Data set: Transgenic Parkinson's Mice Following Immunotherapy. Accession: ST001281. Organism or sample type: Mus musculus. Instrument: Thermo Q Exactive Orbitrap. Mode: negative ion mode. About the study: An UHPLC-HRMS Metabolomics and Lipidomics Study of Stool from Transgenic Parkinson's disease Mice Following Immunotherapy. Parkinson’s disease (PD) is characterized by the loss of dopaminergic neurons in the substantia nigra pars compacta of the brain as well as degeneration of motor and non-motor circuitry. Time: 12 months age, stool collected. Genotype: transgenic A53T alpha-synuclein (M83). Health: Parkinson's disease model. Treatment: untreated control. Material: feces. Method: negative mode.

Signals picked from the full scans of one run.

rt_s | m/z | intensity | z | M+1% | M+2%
132 | 212.893 | 1.3e4 | - | - | -
132 | 384.870 | 1.9e4 | - | - | -
132 | 407.899 | 1.4e4 | - | - | -
132 | 580.866 | 1.3e4 | - | - | -
133 | 248.999 | 3.3e4 | - | - | -
133 | 212.941 | 2.3e4 | - | - | -
133 | 1225.725 | 1.3e4 | - | - | -
133 | 484.861 | 6.0e4 | - | - | -
134 | 820.788 | 3.4e4 | - | - | -
134 | 469.873 | 1.3e4 | - | - | -
134 | 248.915 | 2.7e4 | - | - | -
134 | 951.770 | 1.3e4 | - | - | -
135 | 356.105 | 3.7e4 | - | - | -
135 | 212.897 | 2.2e4 | - | - | -
135 | 590.801 | 1.3e4 | - | - | -
139 | 248.985 | 1.5e4 | - | - | -
139 | 520.877 | 1.9e4 | - | - | -
139 | 384.868 | 1.8e4 | - | - | -
140 | 1336.759 | 1.5e4 | - | - | -
140 | 378.301 | 1.4e4 | - | - | -
140 | 248.989 | 1.4e4 | - | - | -
141 | 391.322 | 1.6e4 | - | - | -
141 | 964.740 | 3.9e4 | - | - | -
141 | 692.791 | 1.6e4 | - | - | -
141 | 248.935 | 1.4e4 | - | - | -
142 | 248.918 | 5.0e4 | - | - | -
142 | 212.878 | 3.4e4 | - | - | -
142 | 327.901 | 1.8e4 | - | - | -
142 | 384.976 | 1.4e4 | - | - | -
143 | 249.002 | 4.7e4 | - | - | -
143 | 212.943 | 3.3e4 | - | - | -
143 | 227.013 | 1.3e4 | - | - | -
143 | 790.866 | 1.3e4 | - | - | -
143 | 384.857 | 3.1e4 | - | - | -
143 | 327.233 | 2.7e4 | - | - | -
143 | 248.993 | 2.5e4 | - | - | -
143 | 212.946 | 2.2e4 | - | - | -
143 | 212.936 | 1.8e4 | - | - | -
143 | 384.998 | 1.6e4 | - | - | -
144 | 356.105 | 4.7e4 | - | - | -
144 | 312.904 | 1.2e4 | - | - | -
144 | 248.996 | 3.0e4 | - | - | -
144 | 212.940 | 2.2e4 | - | - | -
144 | 385.006 | 1.9e4 | - | - | -
144 | 819.795 | 1.6e4 | - | - | -
145 | 568.362 | 4.4e4 | 1 | 33 | -
145 | 384.870 | 1.2e4 | - | - | -
146 | 248.927 | 2.0e4 | - | - | -
146 | 407.899 | 1.3e4 | - | - | -
146 | 212.897 | 1.8e4 | - | - | -
147 | 1036.798 | 1.4e4 | - | - | -
147 | 1003.879 | 1.3e4 | - | - | -
147 | 212.937 | 1.3e4 | - | - | -
147 | 1070.748 | 1.7e4 | - | - | -
147 | 615.900 | 1.4e4 | - | - | -
148 | 385.014 | 2.8e4 | - | - | -
148 | 681.297 | 3.4e4 | - | - | -
148 | 248.985 | 1.8e4 | - | - | -
148 | 481.313 | 1.3e4 | - | - | -
150 | 480.309 | 5.6e4 | - | - | -
150 | 828.830 | 2.7e4 | - | - | -
150 | 586.903 | 1.5e4 | - | - | -
150 | 567.902 | 1.4e4 | - | - | -
151 | 984.789 | 2.4e4 | - | - | -
151 | 212.897 | 1.9e4 | - | - | -
152 | 920.823 | 1.9e4 | - | - | -
152 | 514.861 | 1.3e4 | - | - | -
152 | 212.946 | 1.5e4 | - | - | -
153 | 248.935 | 1.7e4 | - | - | -
153 | 1056.792 | 1.6e4 | - | - | -
153 | 356.105 | 4.0e4 | - | - | -
153 | 378.944 | 1.4e4 | - | - | -
154 | 248.993 | 3.3e4 | - | - | -
154 | 212.937 | 2.4e4 | - | - | -
154 | 384.999 | 2.0e4 | - | - | -
154 | 518.802 | 2.2e4 | - | - | -
154 | 384.875 | 1.5e4 | - | - | -
155 | 426.301 | 5.4e4 | 1 | 37 | -
155 | 478.844 | 2.2e4 | - | - | -
155 | 796.800 | 1.3e4 | - | - | -
156 | 936.797 | 5.7e4 | - | - | -
156 | 248.997 | 2.7e4 | - | - | -
156 | 385.006 | 1.6e4 | - | - | -
156 | 805.790 | 2.3e4 | - | - | -
157 | 848.812 | 3.3e4 | - | - | -
157 | 303.233 | 5.4e4 | - | - | -
157 | 485.862 | 1.4e4 | - | - | -
158 | 650.811 | 1.7e4 | - | - | -
158 | 212.883 | 2.6e4 | - | - | -
158 | 212.892 | 1.5e4 | - | - | -
158 | 384.895 | 1.5e4 | - | - | -
158 | 248.989 | 1.2e4 | - | - | -
159 | 380.914 | 1.3e4 | - | - | -
159 | 249.007 | 1.8e4 | - | - | -
160 | 304.236 | 1.3e4 | - | - | -
160 | 1336.759 | 1.3e4 | - | - | -
160 | 516.143 | 1.3e4 | - | - | -
161 | 692.857 | 1.3e4 | - | - | -
162 | 650.811 | 1.5e4 | - | - | -
162 | 333.938 | 1.4e4 | - | - | -
162 | 356.105 | 4.0e4 | - | - | -
162 | 384.976 | 1.5e4 | - | - | -
162 | 1226.721 | 1.2e4 | - | - | -
163 | 628.873 | 2.9e4 | - | - | -
163 | 248.998 | 3.8e4 | - | - | -
163 | 385.008 | 2.5e4 | - | - | -
163 | 212.940 | 2.4e4 | - | - | -
163 | 384.872 | 1.7e4 | - | - | -
164 | 1054.779 | 1.3e4 | - | - | -
165 | 832.833 | 1.8e4 | - | - | -
165 | 248.991 | 1.7e4 | - | - | -
166 | 248.905 | 1.5e4 | - | - | -
166 | 1112.735 | 1.4e4 | - | - | -
167 | 1053.780 | 3.0e4 | - | - | -
167 | 476.943 | 1.4e4 | - | - | -
167 | 502.965 | 1.4e4 | - | - | -
168 | 212.883 | 1.8e4 | - | - | -
168 | 248.992 | 2.8e4 | - | - | -
168 | 248.926 | 2.7e4 | - | - | -
168 | 248.932 | 1.4e4 | - | - | -
168 | 508.876 | 1.2e4 | - | - | -
169 | 764.848 | 2.4e4 | - | - | -
169 | 212.897 | 1.7e4 | - | - | -
169 | 385.019 | 1.4e4 | - | - | -
169 | 650.811 | 2.0e4 | - | - | -
170 | 212.878 | 2.2e4 | - | - | -
170 | 493.145 | 1.3e4 | - | - | -
171 | 379.158 | 2.4e4 | - | - | -
171 | 727.803 | 2.0e4 | - | - | -
171 | 378.893 | 1.5e4 | - | - | -
171 | 628.117 | 1.3e4 | - | - | -
171 | 560.883 | 1.3e4 | - | - | -
171 | 212.928 | 1.4e4 | - | - | -
171 | 248.928 | 1.7e4 | - | - | -
172 | 597.846 | 5.0e4 | - | - | -
172 | 492.144 | 3.7e4 | - | - | -
172 | 959.793 | 2.0e4 | - | - | -
173 | 249.003 | 2.7e4 | - | - | -
173 | 817.800 | 2.7e4 | - | - | -
173 | 384.857 | 2.6e4 | - | - | -
173 | 620.835 | 2.4e4 | - | - | -
173 | 956.764 | 2.3e4 | - | - | -
173 | 686.839 | 1.5e4 | - | - | -
173 | 392.317 | 5.4e4 | - | - | -
173 | 385.003 | 2.3e4 | - | - | -
173 | 932.776 | 1.3e4 | - | - | -
174 | 382.913 | 5.4e4 | - | - | -
174 | 781.829 | 4.3e4 | - | - | -
174 | 818.793 | 4.5e4 | - | - | -
174 | 248.915 | 2.6e4 | - | - | -
174 | 393.321 | 1.7e4 | - | - | -
175 | 279.233 | 5.4e4 | - | - | -
175 | 953.775 | 3.2e4 | - | - | -
175 | 212.897 | 1.8e4 | - | - | -
175 | 1075.740 | 1.5e4 | - | - | -
175 | 964.805 | 2.2e4 | - | - | -
175 | 900.823 | 2.1e4 | - | - | -
176 | 249.001 | 4.4e4 | - | - | -
177 | 1226.719 | 1.3e4 | - | - | -
177 | 248.935 | 1.5e4 | - | - | -
178 | 514.924 | 1.7e4 | - | - | -
178 | 248.926 | 3.4e4 | - | - | -
178 | 385.014 | 2.6e4 | - | - | -
178 | 212.882 | 2.5e4 | - | - | -
178 | 248.991 | 2.5e4 | - | - | -
178 | 248.931 | 2.0e4 | - | - | -
179 | 212.943 | 2.7e4 | - | - | -
179 | 918.804 | 1.9e4 | - | - | -
179 | 248.997 | 3.3e4 | - | - | -
179 | 385.006 | 2.0e4 | - | - | -
180 | 380.924 | 3.1e4 | - | - | -
180 | 212.897 | 1.9e4 | - | - | -
180 | 1017.895 | 1.7e4 | - | - | -
180 | 599.872 | 2.0e4 | - | - | -
180 | 327.921 | 1.8e4 | - | - | -
180 | 248.985 | 1.6e4 | - | - | -
180 | 670.861 | 1.4e4 | - | - | -
180 | 1496.671 | 1.4e4 | - | - | -
180 | 384.872 | 1.3e4 | - | - | -
181 | 650.811 | 1.9e4 | - | - | -
181 | 356.105 | 1.7e4 | - | - | -
183 | 212.945 | 1.7e4 | - | - | -
183 | 514.861 | 1.3e4 | - | - | -
183 | 871.821 | 1.3e4 | - | - | -
184 | 464.314 | 4.3e4 | - | - | -
184 | 1072.770 | 3.8e4 | - | - | -
184 | 327.901 | 1.6e4 | - | - | -
184 | 736.828 | 1.4e4 | - | - | -
185 | 384.855 | 3.0e4 | - | - | -
185 | 212.878 | 2.3e4 | - | - | -
186 | 1360.697 | 2.6e4 | - | - | -
186 | 249.005 | 2.4e4 | - | - | -
186 | 1344.716 | 1.3e4 | - | - | -
186 | 520.877 | 2.3e4 | - | - | -
186 | 349.848 | 1.3e4 | - | - | -
186 | 248.993 | 2.6e4 | - | - | -
186 | 931.776 | 1.7e4 | - | - | -
186 | 384.998 | 1.7e4 | - | - | -
186 | 384.894 | 1.5e4 | - | - | -
186 | 212.937 | 1.4e4 | - | - | -
187 | 1246.710 | 1.4e4 | - | - | -
187 | 212.921 | 4.2e4 | - | - | -
188 | 212.882 | 2.6e4 | - | - | -
188 | 823.818 | 1.4e4 | - | - | -
188 | 385.019 | 1.9e4 | - | - | -
189 | 248.985 | 1.8e4 | - | - | -
189 | 384.983 | 1.3e4 | - | - | -
189 | 327.921 | 1.5e4 | - | - | -
189 | 248.923 | 5.2e4 | - | - | -
189 | 212.882 | 3.6e4 | - | - | -
189 | 384.863 | 3.2e4 | - | - | -
189 | 356.105 | 1.9e4 | - | - | -
190 | 248.931 | 1.7e4 | - | - | -
191 | 813.809 | 1.3e4 | - | - | -
191 | 354.301 | 1.6e4 | - | - | -
191 | 982.775 | 1.3e4 | - | - | -
192 | 248.935 | 1.9e4 | - | - | -
192 | 871.820 | 1.6e4 | - | - | -
193 | 650.366 | 1.5e4 | - | - | -
193 | 383.855 | 1.3e4 | - | - | -
194 | 248.916 | 2.9e4 | - | - | -
195 | 650.811 | 1.8e4 | - | - | -
195 | 248.930 | 1.7e4 | - | - | -
195 | 1092.739 | 1.7e4 | - | - | -
195 | 378.893 | 1.7e4 | - | - | -
195 | 1036.798 | 1.3e4 | - | - | -
197 | 584.384 | 1.7e4 | - | - | -
198 | 868.771 | 1.4e4 | - | - | -
198 | 877.838 | 1.3e4 | - | - | -
200 | 819.795 | 1.4e4 | - | - | -
200 | 1224.721 | 5.5e4 | - | - | -
200 | 249.003 | 3.2e4 | - | - | -
200 | 650.811 | 2.0e4 | - | - | -
200 | 385.017 | 2.0e4 | - | - | -
200 | 384.872 | 1.6e4 | - | - | -
200 | 380.914 | 1.2e4 | - | - | -
201 | 248.928 | 2.6e4 | - | - | -
201 | 930.839 | 1.2e4 | - | - | -
201 | 212.901 | 3.5e4 | - | - | -
201 | 268.953 | 1.2e4 | - | - | -
203 | 696.858 | 1.4e4 | - | - | -
204 | 248.989 | 1.6e4 | - | - | -
204 | 521.032 | 1.5e4 | - | - | -
204 | 227.013 | 1.3e4 | - | - | -
205 | 249.017 | 1.6e4 | - | - | -
205 | 514.924 | 1.8e4 | - | - | -
205 | 656.943 | 1.4e4 | - | - | -
206 | 788.847 | 6.4e4 | - | - | -
206 | 385.011 | 2.8e4 | - | - | -
206 | 212.943 | 2.2e4 | - | - | -
206 | 248.919 | 4.9e4 | - | - | -
206 | 384.855 | 3.3e4 | - | - | -
206 | 212.877 | 2.3e4 | - | - | -
207 | 248.924 | 3.4e4 | - | - | -
207 | 249.005 | 2.4e4 | - | - | -
207 | 384.865 | 2.2e4 | - | - | -
207 | 1054.781 | 1.3e4 | - | - | -
207 | 795.801 | 2.2e4 | - | - | -
207 | 248.906 | 1.8e4 | - | - | -
208 | 1208.745 | 2.4e4 | - | - | -
208 | 1225.725 | 1.5e4 | - | - | -
208 | 947.785 | 1.3e4 | - | - | -
209 | 249.000 | 4.6e4 | - | - | -
209 | 1089.751 | 2.2e4 | - | - | -
209 | 212.895 | 1.4e4 | - | - | -
209 | 1472.732 | 1.3e4 | - | - | -
209 | 560.883 | 1.3e4 | - | - | -
210 | 1230.739 | 4.8e4 | - | - | -
210 | 248.935 | 2.4e4 | - | - | -
211 | 248.915 | 3.9e4 | - | - | -
211 | 1090.746 | 2.0e4 | - | - | -
211 | 384.894 | 1.6e4 | - | - | -
211 | 248.985 | 1.6e4 | - | - | -
211 | 982.775 | 1.2e4 | - | - | -
211 | 385.018 | 2.4e4 | - | - | -
211 | 375.924 | 1.6e4 | - | - | -
212 | 402.301 | 5.1e4 | 1 | 28 | -
212 | 248.998 | 4.0e4 | - | - | -
213 | 1068.749 | 1.3e4 | - | - | -
213 | 212.897 | 1.3e4 | - | - | -
214 | 385.007 | 2.5e4 | - | - | -
214 | 317.875 | 1.3e4 | - | - | -
214 | 589.825 | 1.5e4 | - | - | -
214 | 249.011 | 1.6e4 | - | - | -
215 | 392.895 | 5.3e4 | - | - | -
215 | 489.871 | 1.3e4 | - | - | -
215 | 1602.691 | 1.4e4 | - | - | -
215 | 420.905 | 1.3e4 | - | - | -
216 | 378.893 | 1.6e4 | - | - | -
216 | 813.809 | 1.3e4 | - | - | -
216 | 871.820 | 1.3e4 | - | - | -
217 | 784.847 | 1.8e4 | - | - | -
217 | 384.894 | 1.6e4 | - | - | -
217 | 356.105 | 1.4e4 | - | - | -
217 | 884.785 | 1.3e4 | - | - | -
218 | 1070.748 | 1.2e4 | - | - | -
218 | 932.776 | 1.7e4 | - | - | -
218 | 685.839 | 1.4e4 | - | - | -
218 | 318.871 | 7.0e4 | - | - | -
218 | 528.871 | 6.4e4 | - | - | -
218 | 462.877 | 5.4e4 | - | - | -
218 | 588.824 | 5.3e4 | - | - | -
218 | 660.824 | 4.8e4 | - | - | -
218 | 454.847 | 4.6e4 | - | - | -
218 | 676.796 | 4.2e4 | - | - | -
218 | 598.851 | 4.0e4 | - | - | -
218 | 734.828 | 3.2e4 | - | - | -
218 | 796.800 | 3.1e4 | - | - | -
218 | 342.947 | 3.0e4 | - | - | -
218 | 300.903 | 2.5e4 | - | - | -
218 | 210.884 | 2.4e4 | - | - | -
218 | 664.846 | 1.7e4 | - | - | -
218 | 362.875 | 1.7e4 | - | - | -
219 | 248.928 | 2.7e4 | - | - | -
219 | 248.990 | 2.3e4 | - | - | -
219 | 520.877 | 1.9e4 | - | - | -
219 | 328.875 | 1.6e4 | - | - | -
219 | 349.848 | 1.2e4 | - | - | -
219 | 385.012 | 3.0e4 | - | - | -
219 | 212.943 | 2.1e4 | - | - | -
220 | 601.817 | 1.3e4 | - | - | -
221 | 547.325 | 1.4e4 | - | - | -
221 | 433.332 | 3.6e4 | 1 | 34 | -
221 | 1496.671 | 1.3e4 | - | - | -
222 | 248.993 | 3.5e4 | - | - | -
222 | 384.998 | 2.3e4 | - | - | -
222 | 445.876 | 1.3e4 | - | - | -
222 | 586.903 | 1.3e4 | - | - | -
223 | 248.924 | 4.3e4 | - | - | -
223 | 520.799 | 3.5e4 | - | - | -
223 | 384.865 | 2.9e4 | - | - | -
223 | 212.882 | 2.6e4 | - | - | -
223 | 212.936 | 1.5e4 | - | - | -
223 | 407.898 | 1.3e4 | - | - | -
223 | 327.901 | 1.3e4 | - | - | -
223 | 249.002 | 4.6e4 | - | - | -
223 | 227.014 | 1.3e4 | - | - | -
223 | 599.817 | 2.3e4 | - | - | -
224 | 248.919 | 4.2e4 | - | - | -
224 | 790.835 | 3.8e4 | - | - | -
224 | 1246.710 | 1.3e4 | - | - | -
225 | 212.902 | 2.5e4 | - | - | -
225 | 477.304 | 1.3e4 | - | - | -
225 | 1189.754 | 2.1e4 | - | - | -
225 | 248.931 | 1.8e4 | - | - | -
225 | 1112.735 | 1.5e4 | - | - | -
225 | 650.914 | 1.3e4 | - | - | -
225 | 840.786 | 1.2e4 | - | - | -
226 | 871.820 | 1.4e4 | - | - | -
226 | 852.742 | 1.3e4 | - | - | -
226 | 384.865 | 1.9e4 | - | - | -
226 | 248.907 | 1.3e4 | - | - | -
227 | 521.037 | 1.3e4 | - | - | -
227 | 1460.702 | 2.0e4 | - | - | -
228 | 249.006 | 2.0e4 | - | - | -
228 | 520.877 | 2.3e4 | - | - | -
228 | 697.205 | 1.6e4 | - | - | -
229 | 514.861 | 1.5e4 | - | - | -
229 | 884.785 | 1.4e4 | - | - | -
229 | 852.815 | 1.3e4 | - | - | -
230 | 823.818 | 1.2e4 | - | - | -
231 | 325.867 | 1.7e4 | - | - | -
231 | 1602.693 | 1.7e4 | - | - | -
231 | 692.856 | 1.3e4 | - | - | -
231 | 248.913 | 2.2e4 | - | - | -
231 | 945.782 | 2.2e4 | - | - | -
232 | 249.012 | 1.5e4 | - | - | -
232 | 1325.729 | 1.2e4 | - | - | -
232 | 248.925 | 3.3e4 | - | - | -
232 | 1196.771 | 1.5e4 | - | - | -
232 | 368.317 | 5.7e4 | 1 | 28 | -
232 | 385.018 | 2.0e4 | - | - | -
232 | 312.172 | 1.3e4 | - | - | -
233 | 942.814 | 2.8e4 | - | - | -
233 | 1225.724 | 1.3e4 | - | - | -
233 | 809.809 | 6.6e4 | - | - | -
233 | 1120.763 | 1.7e4 | - | - | -
233 | 249.007 | 1.7e4 | - | - | -
233 | 736.828 | 1.3e4 | - | - | -
233 | 567.902 | 1.3e4 | - | - | -
234 | 1076.766 | 1.9e4 | - | - | -
234 | 478.844 | 1.3e4 | - | - | -
235 | 248.993 | 2.4e4 | - | - | -
235 | 514.933 | 2.4e4 | - | - | -
235 | 248.931 | 1.8e4 | - | - | -
235 | 384.998 | 1.5e4 | - | - | -
235 | 300.068 | 2.6e4 | - | - | -
235 | 596.892 | 2.0e4 | - | - | -
236 | 248.998 | 3.8e4 | - | - | -
236 | 384.854 | 3.0e4 | - | - | -
236 | 664.819 | 1.4e4 | - | - | -
236 | 212.877 | 1.3e4 | - | - | -
236 | 946.787 | 1.2e4 | - | - | -
237 | 468.143 | 3.0e4 | - | - | -
237 | 378.893 | 1.7e4 | - | - | -
237 | 355.158 | 2.4e4 | - | - | -
237 | 248.915 | 2.1e4 | - | - | -
237 | 1070.750 | 1.4e4 | - | - | -
237 | 445.876 | 1.3e4 | - | - | -
238 | 255.233 | 1.8e4 | - | - | -
